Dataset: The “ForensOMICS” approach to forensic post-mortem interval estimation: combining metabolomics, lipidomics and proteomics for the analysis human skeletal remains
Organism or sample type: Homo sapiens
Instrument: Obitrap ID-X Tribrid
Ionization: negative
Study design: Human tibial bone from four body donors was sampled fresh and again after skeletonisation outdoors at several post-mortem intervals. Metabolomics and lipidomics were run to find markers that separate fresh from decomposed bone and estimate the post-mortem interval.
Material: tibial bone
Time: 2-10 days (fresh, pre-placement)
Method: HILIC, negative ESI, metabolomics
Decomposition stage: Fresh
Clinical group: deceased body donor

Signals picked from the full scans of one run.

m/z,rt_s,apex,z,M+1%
1047.725,429,4.9e4,1,81
409.243,429,4.8e4,-,-
718.853,429,4.6e4,-,-
859.585,429,4.5e4,-,-
716.529,429,4.5e4,-,-
709.527,429,4.5e4,-,-
943.683,429,4.2e4,-,-
451.268,429,4.1e4,-,-
638.831,429,4.0e4,-,-
472.238,429,3.7e4,-,-
883.646,429,3.6e4,-,-
708.824,429,3.5e4,-,-
1014.704,429,3.4e4,-,-
492.897,429,3.3e4,-,-
724.809,429,3.2e4,-,-
885.656,429,3.1e4,-,-
832.449,429,3.1e4,-,-
523.235,429,3.1e4,-,-
880.658,429,3.1e4,-,-
482.875,429,2.9e4,-,-
650.805,429,2.9e4,-,-
964.710,429,1.5e5,-,-
405.302,429,1.4e5,1,35
699.539,429,1.4e5,1,56
1009.747,429,1.3e5,1,69
681.505,429,1.0e5,1,57
626.534,429,9.3e4,1,43
893.668,429,5.5e4,1,90
689.510,429,5.0e4,-,-
390.890,429,4.5e4,-,-
458.877,429,4.4e4,-,-
797.592,429,4.3e4,-,-
420.905,429,3.8e4,-,-
730.545,429,3.8e4,-,-
1019.694,429,3.6e4,-,-
850.606,429,3.1e4,-,-
695.501,429,3.1e4,-,-
907.645,429,2.9e4,-,-
951.667,430,1.5e5,-,-
520.908,430,1.4e5,-,-
925.651,430,1.4e5,-,-
707.544,430,1.4e5,1,33
983.728,430,1.2e5,-,-
973.695,430,1.2e5,-,-
660.399,430,1.1e5,-,-
588.895,430,9.6e4,-,-
746.573,430,8.8e4,-,-
644.849,430,8.3e4,-,-
993.701,430,7.1e4,1,84
959.673,430,6.4e4,-,-
933.698,430,6.3e4,1,57
617.509,430,6.1e4,-,-
534.282,430,6.1e4,-,-
878.598,430,5.9e4,1,51
840.565,430,5.3e4,-,-
411.268,430,5.2e4,-,-
865.638,430,5.0e4,-,-
842.596,430,5.0e4,1,54
656.883,430,5.0e4,-,-
941.705,430,5.0e4,-,-
891.652,430,4.6e4,-,-
736.548,430,4.3e4,-,-
850.646,430,4.3e4,-,-
868.611,430,4.2e4,-,-
601.522,430,3.9e4,-,-
908.646,430,3.6e4,-,-
816.574,430,3.4e4,-,-
807.426,430,3.3e4,-,-
817.574,430,3.2e4,-,-
572.341,430,3.2e4,-,-
634.820,430,3.1e4,-,-
804.604,430,3.0e4,-,-
515.895,430,3.0e4,-,-
576.861,431,1.1e5,-,-
504.863,431,6.4e4,-,-
818.620,431,6.3e4,-,-
384.873,431,5.9e4,-,-
590.490,431,5.7e4,-,-
646.853,431,3.2e4,-,-
442.892,431,7.3e4,-,-
847.655,431,4.8e4,-,-
801.547,431,4.2e4,-,-
780.823,431,2.9e4,-,-
722.513,432,4.9e4,-,-
640.837,432,4.1e4,-,-
786.562,432,5.4e4,1,64
431.191,432,4.7e4,-,-
838.595,432,3.5e4,-,-
822.611,433,6.0e4,-,-
561.302,433,5.8e4,-,-
559.306,433,5.5e4,-,-
571.334,433,4.6e4,-,-
667.513,433,3.8e4,-,-
700.411,433,3.3e4,-,-
802.585,433,3.0e4,-,-
675.388,433,9.6e4,-,-
913.634,433,4.7e4,1,65
491.399,433,4.7e4,-,-
888.622,434,6.8e4,-,-
773.376,434,5.4e4,-,-
491.315,435,3.8e4,-,-
781.616,436,3.5e4,-,-
607.504,436,1.2e5,1,45
522.487,436,3.8e4,-,-
634.470,436,3.1e4,-,-
662.501,437,4.1e4,-,-
525.370,437,4.0e4,-,-
755.543,437,3.1e4,-,-
862.607,438,6.0e4,1,50
861.605,438,5.4e4,-,-
452.311,438,5.0e4,-,-
1029.681,438,4.6e4,-,-
831.559,438,3.7e4,-,-
721.410,438,3.4e4,-,-
604.412,438,3.0e4,-,-
612.518,438,2.9e4,-,-
808.634,438,1.2e5,-,-
637.514,438,4.3e4,1,49
919.599,438,3.4e4,-,-
666.490,439,8.8e4,1,38
552.497,439,8.2e4,1,35
758.575,439,4.7e4,-,-
831.583,439,4.4e4,-,-
1024.771,439,3.3e4,-,-
712.480,439,9.7e4,1,52
695.542,439,6.5e4,1,41
809.612,440,6.0e4,1,61
377.299,440,3.5e4,-,-
772.374,441,8.1e4,-,-
519.388,441,5.5e4,-,-
430.926,441,2.9e4,-,-
919.687,442,9.2e4,1,62
681.529,442,6.7e4,1,66
606.322,442,6.1e4,1,44
730.328,442,4.5e4,1,61
1101.689,442,2.9e4,1,63
755.351,442,2.9e4,-,-
934.645,442,1.2e5,1,34
726.384,442,9.3e4,-,-
788.579,442,9.2e4,1,58
1004.702,442,8.9e4,-,-
595.511,442,6.3e4,-,-
844.413,442,4.8e4,-,-
618.472,442,3.1e4,-,-
439.282,443,8.3e4,-,-
584.479,443,7.0e4,-,-
565.444,443,5.6e4,1,47
611.498,443,4.1e4,-,-
722.406,443,3.2e4,-,-
637.321,443,3.1e4,-,-
799.605,443,3.1e4,-,-
531.371,443,6.5e4,-,-
747.426,443,3.4e4,-,-
1055.697,444,9.0e4,1,81
814.594,444,6.6e4,1,35
1030.684,444,3.1e4,-,-
594.508,444,1.4e5,-,-
755.565,444,5.7e4,1,60
831.562,444,3.6e4,-,-
777.547,444,3.5e4,-,-
914.532,445,8.3e4,1,35
649.371,445,6.5e4,-,-
1050.786,445,6.1e4,-,-
412.121,445,5.2e4,-,-
661.399,445,4.5e4,-,-
908.514,445,4.5e4,-,-
982.519,445,4.4e4,-,-
421.278,445,4.1e4,-,-
698.511,445,4.0e4,-,-
887.620,445,1.0e5,1,83
793.542,445,3.2e4,-,-
836.515,445,3.0e4,-,-
768.529,446,3.7e4,-,-
913.634,446,2.9e4,1,87
837.643,447,4.9e4,1,49
933.659,447,3.5e4,-,-
980.559,447,9.0e4,1,24
1023.767,447,5.9e4,-,-
803.563,447,5.7e4,-,-
969.526,447,3.9e4,-,-
1177.499,447,3.6e4,1,61
1110.516,447,3.1e4,-,-
973.538,448,1.4e5,1,48
833.553,448,1.1e5,1,60
827.559,448,8.4e4,1,52
1047.542,448,7.7e4,1,62
901.539,448,7.0e4,1,59
860.570,448,4.5e4,-,-
1033.789,448,3.7e4,-,-
928.557,448,3.4e4,-,-
1041.525,448,9.3e4,1,49
792.584,448,6.7e4,1,79
782.583,448,6.0e4,-,-
769.530,448,3.8e4,-,-
1037.514,448,2.9e4,-,-
940.547,449,8.5e4,1,55
1109.512,449,7.1e4,-,-
794.545,449,5.4e4,1,58
979.555,450,1.5e5,-,-
934.530,450,5.0e4,1,38
